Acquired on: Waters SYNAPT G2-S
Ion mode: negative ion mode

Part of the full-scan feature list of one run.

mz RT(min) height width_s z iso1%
489.321 7.82 2.4e4 4 1 32
557.308 7.82 7.7e3 4 - -
443.170 7.84 1.2e4 3 1 25
269.139 7.86 6.0e3 5 1 20
407.280 7.87 1.5e6 5 1 22
475.267 7.87 2.3e5 5 1 21
453.285 7.87 1.1e5 5 1 23
405.264 7.87 2.4e4 4 1 25
543.254 7.87 2.3e4 5 1 27
465.237 7.87 1.5e4 7 1 23
659.341 7.87 1.5e4 5 1 42
611.240 7.87 1.1e4 5 1 29
503.266 7.87 5.6e3 5 1 26
679.227 7.87 5.1e3 7 1 31
178.087 7.90 8.5e3 5 - -
267.114 7.90 6.7e3 5 - -
222.077 7.90 5.7e3 5 - -
545.313 7.92 3.0e4 7 1 29
471.310 7.94 1.3e4 4 1 31
499.305 7.94 6.3e3 3 1 31
647.341 7.97 7.8e3 4 1 42
501.321 7.99 2.7e4 5 1 29
569.308 7.99 1.1e4 5 1 35
405.264 8.00 5.7e4 3 1 23
473.251 8.00 2.0e4 3 1 27
283.110 8.02 7.1e3 8 1 15
267.114 8.04 5.3e4 5 1 15
533.310 8.04 2.1e4 5 1 28
473.326 8.06 9.9e4 5 1 24
541.313 8.06 2.6e4 5 - -
374.187 8.06 7.0e3 4 - -
609.300 8.06 5.9e3 4 1 31
492.277 8.08 6.7e3 6 1 28
487.305 8.10 8.1e3 9 1 33
482.293 8.12 4.8e3 6 1 32
418.176 8.14 7.4e3 5 1 35
501.320 8.17 7.3e4 5 1 29
569.307 8.17 3.0e4 6 1 33
315.136 8.17 1.4e4 6 1 16
243.160 8.17 9.5e3 4 - -
391.284 8.17 9.3e3 3 1 23
265.142 8.17 4.9e3 4 - -
405.264 8.19 1.5e5 4 1 21
473.251 8.19 6.1e4 4 1 23
451.269 8.19 4.3e4 3 1 26
473.326 8.19 2.2e4 4 1 29
541.237 8.19 1.0e4 4 1 30
541.313 8.19 5.7e3 4 1 35
609.225 8.19 5.4e3 4 - -
293.178 8.22 6.7e3 9 1 16
209.155 8.24 1.0e5 5 1 11
321.131 8.24 5.2e4 5 - -
631.346 8.24 3.9e4 5 1 33
529.276 8.24 2.2e4 5 - -
471.310 8.24 1.9e4 5 1 28
253.144 8.24 1.8e4 5 - -
699.333 8.24 7.9e3 5 - -
455.315 8.24 5.9e3 7 - -
269.131 8.27 3.3e4 15 1 13
494.293 8.27 1.1e4 7 1 27
443.315 8.27 6.0e3 4 - -
411.304 8.30 1.6e6 4 1 22
407.279 8.30 2.2e5 4 1 22
845.595 8.30 1.3e5 3 1 45
479.291 8.30 1.2e5 4 1 24
823.613 8.30 5.8e4 3 - -
841.569 8.30 3.8e4 4 - -
410.297 8.30 2.3e4 4 - -
547.277 8.30 1.9e4 4 1 28
475.265 8.30 1.7e4 4 1 28
551.220 8.30 1.3e4 4 1 37
913.582 8.30 1.2e4 4 1 50
469.262 8.30 8.3e3 4 1 25
457.309 8.30 7.4e3 4 1 31
615.264 8.30 6.3e3 5 1 32
447.280 8.30 4.7e3 4 - -
499.304 8.32 7.0e4 4 1 27
567.291 8.32 1.9e4 4 1 29
501.320 8.35 1.2e5 4 1 27
569.307 8.35 4.1e4 4 1 32
371.206 8.35 2.7e4 4 - -
293.086 8.35 9.4e3 4 1 18
448.305 8.37 7.1e3 4 - -
395.309 8.39 1.3e6 4 1 22
463.296 8.39 1.8e5 4 1 22
441.314 8.39 8.6e4 4 1 24
531.283 8.39 1.7e4 6 1 27
535.226 8.39 1.4e4 4 1 38
453.268 8.39 1.1e4 4 - -
391.284 8.40 2.7e4 5 1 25
515.302 8.40 9.2e3 9 1 31
459.271 8.40 5.4e3 5 - -
617.270 8.45 7.9e3 12 1 34
647.340 8.45 4.8e3 5 1 34
267.113 8.48 3.7e4 4 1 18
499.304 8.50 4.8e4 4 1 29
567.291 8.50 9.9e3 5 1 36
631.345 8.54 2.2e4 4 1 37
699.332 8.54 5.4e3 4 1 40
257.175 8.57 1.0e4 4 - -
279.157 8.57 4.7e3 4 - -
267.113 8.63 3.9e4 4 1 17
471.310 8.63 1.6e4 5 1 29
288.619 8.63 5.6e3 50 - -
395.309 8.68 8.1e3 4 - -
498.928 8.70 1.4e5 5 1 7
374.243 8.70 4.9e4 4 1 19
629.330 8.70 6.2e3 4 1 38
485.325 8.72 1.1e4 4 1 26
542.250 8.72 9.1e3 5 1 33
418.176 8.74 7.1e3 4 1 24
499.304 8.75 6.3e4 4 1 29
595.286 8.75 2.1e4 7 1 26
567.291 8.75 1.4e4 4 1 28
251.129 8.75 4.8e3 4 - -
643.286 8.77 2.0e4 11 1 31
759.203 8.77 1.1e4 12 1 39
619.286 8.79 9.0e5 7 1 28
687.273 8.79 3.3e4 11 1 29
719.211 8.79 8.3e3 12 1 42
265.147 8.83 1.2e5 9 1 11
408.220 8.83 8.7e3 7 1 29
513.274 8.85 5.4e3 90 2 62
385.222 8.88 2.5e4 4 1 22
645.301 8.94 5.4e3 8 1 33
631.346 8.95 8.0e3 5 1 43
297.152 8.97 1.0e5 7 1 15
319.230 8.97 4.4e4 6 1 17
513.120 8.97 2.4e4 5 1 33
313.238 8.97 2.0e4 5 - -
457.331 8.97 1.9e4 4 - -
500.276 8.97 1.5e4 5 1 24
496.118 8.97 9.7e3 5 - -
475.196 8.97 8.2e3 4 1 23
360.220 8.97 7.7e3 6 1 18
293.177 8.97 7.3e3 6 1 16
305.215 8.97 7.3e3 6 1 17
321.210 9.00 8.5e3 9 1 19
660.313 9.02 4.7e3 7 - -
622.305 9.03 9.3e3 13 1 26
555.271 9.05 1.9e4 11 1 31
116.929 9.07 2.0e4 72 - -
507.271 9.07 1.6e4 14 1 27
568.266 9.08 1.4e5 5 1 25
590.248 9.08 1.8e4 5 1 31
481.234 9.08 7.8e3 12 - -
658.235 9.08 4.9e3 5 1 34
668.190 9.10 6.7e3 6 1 44
544.266 9.12 8.6e4 7 1 25
566.248 9.12 1.1e4 11 1 29
524.277 9.12 6.6e3 10 1 31
457.235 9.12 4.9e3 7 1 34
309.173 9.14 1.6e4 8 1 15
395.309 9.15 8.0e5 4 1 21
463.296 9.15 5.5e4 5 1 24
441.315 9.15 4.8e4 4 1 23
695.481 9.15 1.1e4 4 - -
660.312 9.15 5.1e3 6 - -
434.235 9.18 9.5e3 8 1 23
629.330 9.18 5.0e3 5 1 47
542.286 9.18 4.9e3 8 1 30
498.261 9.20 1.1e5 5 1 23
386.236 9.20 4.0e4 8 1 22
598.185 9.20 1.1e4 3 1 39
301.217 9.20 5.7e3 4 1 25
571.287 9.22 2.0e5 9 1 22
410.236 9.22 1.5e4 8 1 28
639.274 9.22 5.3e3 8 1 30
586.313 9.23 6.7e4 4 1 27
432.220 9.23 4.9e4 7 1 26
526.292 9.23 2.8e4 5 1 26
658.241 9.23 1.1e4 4 1 39
345.171 9.23 8.9e3 8 1 16
279.163 9.23 7.5e3 18 1 14
818.496 9.23 7.0e3 3 - -
417.101 9.25 5.5e3 23 1 22
277.184 9.27 4.3e5 23 1 12
275.168 9.27 9.2e3 20 1 19
395.309 9.28 1.4e6 4 1 22
463.296 9.28 4.8e4 5 1 25
695.481 9.28 3.1e4 4 1 39
394.303 9.28 2.6e4 3 - -
495.234 9.28 2.2e4 3 - -
535.226 9.28 2.0e4 3 - -
577.356 9.28 1.1e4 7 1 34
353.199 9.28 1.0e4 8 1 18
453.267 9.28 5.4e3 6 - -
474.261 9.30 7.7e3 4 1 40
391.284 9.30 4.7e3 4 - -
498.261 9.32 8.5e4 5 1 22
598.186 9.32 8.8e3 6 1 37
452.277 9.32 5.6e3 5 - -
562.313 9.34 1.0e4 6 1 30
502.292 9.34 6.2e3 7 1 34
285.206 9.34 5.5e3 4 - -
450.261 9.34 5.5e3 5 - -
586.313 9.36 1.9e4 5 1 29
526.292 9.36 1.2e4 5 1 30
311.168 9.38 1.5e5 15 1 16
686.328 9.38 5.1e4 6 1 35
538.313 9.38 1.6e4 5 1 26
478.293 9.38 8.2e3 5 - -
397.225 9.38 6.9e3 8 1 23
638.329 9.40 1.3e4 5 1 28
597.302 9.42 8.1e4 13 1 25
662.328 9.42 6.4e4 5 1 33
762.253 9.42 6.1e3 5 1 40
631.382 9.43 6.1e3 5 - -
450.261 9.48 5.5e4 4 1 21
550.186 9.48 6.7e3 3 - -
518.249 9.48 5.0e3 4 1 21
686.328 9.50 5.3e4 6 1 31
656.318 9.50 6.8e3 7 - -
786.253 9.50 4.9e3 6 1 54
362.236 9.52 2.3e4 9 1 19
632.317 9.52 8.1e3 5 1 41
538.313 9.55 4.6e4 5 1 25
478.292 9.55 3.0e4 5 1 22
280.621 9.55 2.1e4 47 2 31
610.243 9.55 6.6e3 6 1 43
662.328 9.56 5.7e4 5 1 31
483.271 9.56 2.6e4 10 1 22
638.329 9.56 1.3e4 6 1 32
762.252 9.56 5.2e3 5 - -
524.276 9.58 1.0e6 4 1 26
624.201 9.58 1.4e5 4 1 37
592.264 9.58 3.2e4 4 1 28
327.232 9.58 3.1e4 5 1 22
664.193 9.58 1.1e4 4 - -
824.447 9.58 6.8e3 4 - -
622.207 9.58 4.7e3 4 - -
509.286 9.60 2.4e4 11 1 24
1091.604 9.60 2.1e4 3 1 65
496.266 9.60 1.2e4 8 1 28
271.227 9.60 6.5e3 5 1 20
612.328 9.62 4.5e5 4 1 30
476.277 9.62 1.8e5 4 1 21
552.307 9.62 1.6e5 4 1 27
600.201 9.62 1.2e5 3 1 34
1067.605 9.62 1.1e5 3 1 58
684.258 9.62 5.7e4 4 1 38
576.201 9.62 2.3e4 4 1 35
1023.540 9.62 1.2e4 4 1 53
844.512 9.62 1.2e4 4 1 50
656.317 9.62 7.1e3 6 1 41
1001.556 9.62 6.5e3 4 1 51
544.263 9.62 4.7e3 4 - -
500.277 9.63 9.6e5 4 1 23
303.232 9.63 5.4e4 4 1 19
1019.605 9.63 3.2e4 3 1 51
568.263 9.63 1.7e4 5 1 29
564.329 9.65 6.7e5 4 1 25
504.308 9.65 2.9e5 4 1 23
599.318 9.65 1.4e5 13 1 24
279.232 9.65 3.2e4 5 1 17
796.513 9.65 9.5e3 5 1 41
1131.656 9.65 6.0e3 3 - -
588.328 9.67 3.8e5 4 1 26
528.308 9.67 1.6e5 4 1 23
636.258 9.67 5.9e4 5 1 36
660.258 9.67 3.7e4 4 1 38
632.317 9.67 1.5e4 5 1 32
585.302 9.67 8.4e3 14 1 28
810.529 9.67 6.1e3 4 - -
834.527 9.67 6.1e3 4 1 49
494.287 9.67 5.4e3 7 1 31
820.512 9.67 5.1e3 4 1 46
421.225 9.68 3.6e4 12 1 21
1043.605 9.68 3.3e4 8 1 54
293.179 9.68 2.3e4 14 1 18
483.310 9.68 1.7e4 5 - -
524.276 9.70 8.5e5 4 1 26
624.201 9.70 9.3e4 4 1 35
592.263 9.70 2.3e4 4 1 30
388.251 9.70 1.5e4 11 1 23
664.193 9.70 7.2e3 4 - -
612.328 9.73 2.8e5 4 1 29
552.307 9.73 1.3e5 4 1 26
684.258 9.73 3.8e4 4 1 38
500.276 9.75 8.7e5 5 1 24
600.201 9.75 1.0e5 5 1 34
1067.604 9.75 4.2e4 7 - -
568.263 9.75 2.0e4 5 1 27
858.528 9.75 1.2e4 5 1 53
526.313 9.75 9.3e3 5 - -
814.463 9.75 5.9e3 7 - -
640.193 9.75 4.8e3 7 - -
476.276 9.76 2.4e5 4 1 20
576.201 9.76 2.8e4 4 1 34
544.264 9.76 7.4e3 4 - -
526.292 9.78 4.8e4 3 1 26
660.258 9.78 2.1e4 4 1 36
834.527 9.78 1.0e4 5 1 46
1019.603 9.78 8.0e3 4 1 62
626.216 9.78 4.7e3 4 - -
588.328 9.80 1.5e5 4 1 28
528.307 9.80 8.4e4 4 1 26
279.232 9.80 1.1e4 6 - -
564.328 9.82 4.1e5 4 1 24
504.308 9.82 2.4e5 4 1 22
636.258 9.82 4.7e4 4 1 35
270.207 9.82 3.0e4 5 1 14
810.528 9.82 2.1e4 4 1 44
789.535 9.82 1.2e4 4 - -
844.512 9.82 8.7e3 4 1 52
295.227 9.83 1.4e4 7 1 19
554.322 9.83 7.4e3 4 1 37
291.199 9.87 2.6e5 25 1 13
325.183 9.87 1.1e5 15 1 17
760.488 9.87 1.4e4 32 - -
221.154 9.88 1.3e5 5 1 12
614.329 9.91 1.4e5 6 1 26
502.292 9.91 2.7e4 4 1 26
526.292 9.91 2.2e4 5 1 26
485.326 9.91 1.1e4 4 1 31
714.253 9.91 1.1e4 6 1 35
464.278 9.91 6.5e3 5 - -
640.344 9.93 6.1e3 6 1 41
337.205 9.95 6.6e3 12 1 21
452.277 9.96 1.8e5 4 1 19
590.344 9.96 9.5e4 4 1 27
530.323 9.96 3.7e4 4 1 26
552.201 9.96 1.9e4 4 1 32
662.274 9.96 1.3e4 4 1 42
520.264 9.96 1.1e4 4 1 22
997.621 9.96 7.3e3 4 - -
552.329 9.96 6.2e3 6 1 29
305.248 9.96 5.5e3 5 1 19
836.543 9.96 5.2e3 4 1 43
255.232 10.00 1.3e4 7 1 18
786.527 10.00 1.2e4 5 1 48
525.364 10.00 1.2e4 4 - -
540.329 10.02 2.5e5 4 1 23
480.308 10.02 1.1e5 4 1 22
612.259 10.02 2.7e4 4 1 35
526.292 10.02 5.5e3 5 - -
584.318 10.03 1.9e4 4 1 30
761.491 10.05 6.1e3 58 - -
502.292 10.07 2.1e4 4 1 26
307.194 10.07 8.0e3 11 1 16
465.303 10.07 7.9e3 22 1 30
381.230 10.10 5.0e3 10 1 20
640.344 10.11 6.9e4 6 1 28
590.344 10.11 2.4e4 5 1 31
530.323 10.11 1.3e4 5 1 26
740.268 10.11 4.9e3 5 1 41
520.264 10.13 2.0e4 5 1 21
997.621 10.13 7.2e3 4 - -
1024.480 10.13 5.9e3 30 1 72
452.277 10.15 1.8e6 4 1 20
552.202 10.15 3.7e5 3 1 29
255.232 10.15 4.6e4 7 1 16
905.559 10.15 3.6e4 3 - -
928.544 10.15 2.1e4 3 - -
573.206 10.15 1.3e4 4 1 43
550.207 10.15 1.1e4 4 - -
947.606 10.16 9.6e4 4 1 46
578.217 10.16 9.7e3 4 1 31
478.292 10.18 1.0e5 4 1 21
786.527 10.18 1.3e4 5 1 43
973.621 10.18 9.6e3 4 1 55
540.329 10.20 1.4e6 4 1 24
480.308 10.20 9.4e5 4 1 21
612.259 10.20 4.7e4 6 1 34
1035.657 10.20 4.1e4 4 1 50
968.610 10.20 1.2e4 6 1 54
834.526 10.20 9.8e3 5 1 51
975.635 10.20 7.8e3 5 1 43
481.256 10.20 5.2e3 4 1 27
610.333 10.22 1.2e4 6 1 30
1061.672 10.22 4.7e3 3 1 53
566.344 10.23 1.5e5 5 1 24
506.323 10.23 7.0e4 5 1 24
638.274 10.23 1.0e4 5 1 42
528.307 10.23 9.5e3 5 1 32
503.263 10.25 5.4e3 4 - -
473.281 10.28 5.2e5 44 1 25
667.307 10.28 6.2e3 7 1 41
969.549 10.28 5.3e3 6 1 66
447.301 10.31 9.4e3 4 1 30
699.242 10.31 8.6e3 20 1 42
379.315 10.33 2.1e5 4 1 22
479.239 10.33 1.3e4 4 - -
573.206 10.33 1.0e4 5 1 36
425.319 10.33 7.3e3 4 1 30
478.292 10.35 1.1e6 4 1 21
578.217 10.35 1.7e5 4 1 31
281.248 10.35 3.2e4 4 1 18
979.572 10.35 1.6e4 3 1 52
546.279 10.35 1.2e4 5 1 28
957.590 10.35 1.1e4 4 - -
576.222 10.35 5.8e3 4 - -
599.318 10.36 6.0e5 22 1 25
305.215 10.36 2.6e5 22 1 14
339.199 10.36 6.3e4 15 1 17
999.636 10.36 1.5e4 4 1 55
643.316 10.36 1.2e4 10 1 35
784.489 10.36 6.4e3 36 1 47
303.199 10.36 6.2e3 17 - -
436.282 10.38 1.2e4 4 1 24
